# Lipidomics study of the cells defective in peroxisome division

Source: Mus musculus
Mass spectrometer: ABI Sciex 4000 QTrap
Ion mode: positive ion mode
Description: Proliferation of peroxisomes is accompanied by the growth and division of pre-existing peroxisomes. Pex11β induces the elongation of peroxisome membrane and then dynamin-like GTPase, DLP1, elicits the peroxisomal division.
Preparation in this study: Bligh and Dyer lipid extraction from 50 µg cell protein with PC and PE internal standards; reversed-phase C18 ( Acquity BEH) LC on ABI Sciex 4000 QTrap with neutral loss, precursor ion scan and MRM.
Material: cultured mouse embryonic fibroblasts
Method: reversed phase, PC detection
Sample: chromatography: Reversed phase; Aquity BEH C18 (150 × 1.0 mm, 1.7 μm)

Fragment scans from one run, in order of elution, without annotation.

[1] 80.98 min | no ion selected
{"peaks": [[618.40, 50], [746.80, 50], [760.30, 100], [760.60, 50], [775.20, 50], [787.10, 50], [929.90, 50], [930.60, 50], [996.70, 50], [1038.60, 50]]}

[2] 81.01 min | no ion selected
{"peaks": [[569.50, 100], [704.30, 100], [762.30, 100], [811.60, 100], [816.90, 100], [928.30, 100], [968.50, 100], [995.80, 100], [1038.00, 100], [1048.60, 100]]}

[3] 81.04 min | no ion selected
{"peaks": [[674.20, 100], [789.10, 100], [813.10, 100], [968.05, 100], [1010.50, 100], [1015.30, 100], [1076.10, 100], [1124.50, 100]]}

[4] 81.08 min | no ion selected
{"peaks": [[566.10, 100], [1012.00, 100], [1012.50, 100], [1037.50, 100], [1038.50, 100], [1055.40, 100], [1065.40, 100], [1116.00, 100]]}

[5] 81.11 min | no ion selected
{"peaks": [[688.40, 50], [711.20, 100], [720.50, 50], [788.50, 50], [911.10, 50], [979.50, 50], [981.00, 50], [1010.30, 50], [1014.45, 50], [1038.90, 100]]}

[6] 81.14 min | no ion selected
{"peaks": [[431.30, 50], [497.10, 50], [761.00, 50], [787.00, 50], [968.00, 50], [985.80, 50], [1014.10, 50], [1036.60, 50], [1040.50, 50], [1066.80, 100]]}

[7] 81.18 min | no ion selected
{"peaks": [[703.40, 50], [727.60, 50], [782.40, 50], [789.30, 50], [819.70, 100], [879.30, 50], [985.30, 50], [1011.10, 50], [1039.70, 50]]}

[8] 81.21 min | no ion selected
{"peaks": [[759.00, 50], [761.20, 50], [761.40, 50], [912.80, 50], [985.00, 50], [1045.60, 50], [1056.20, 50], [1101.20, 100]]}

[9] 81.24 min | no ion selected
{"peaks": [[601.20, 100], [818.60, 100], [842.10, 100], [880.80, 100], [929.10, 100], [1011.20, 100], [1040.80, 100], [1050.90, 100], [1056.20, 100], [1069.00, 100]]}

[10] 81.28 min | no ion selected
{"peaks": [[582.20, 100], [703.30, 100], [747.30, 100], [758.20, 100], [760.30, 100], [780.60, 100], [787.50, 100], [790.30, 100], [873.10, 100], [879.30, 100]]}

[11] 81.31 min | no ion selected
{"peaks": [[455.90, 100], [619.50, 100], [716.40, 100], [735.30, 100], [754.70, 100], [776.10, 100], [781.30, 100], [788.30, 100], [800.80, 100], [802.10, 100]]}

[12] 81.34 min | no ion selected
{"peaks": [[624.70, 100], [667.80, 100], [731.40, 100], [744.10, 100], [761.30, 100], [774.00, 100], [969.50, 100], [1011.70, 100], [1013.15, 100], [1064.40, 100]]}
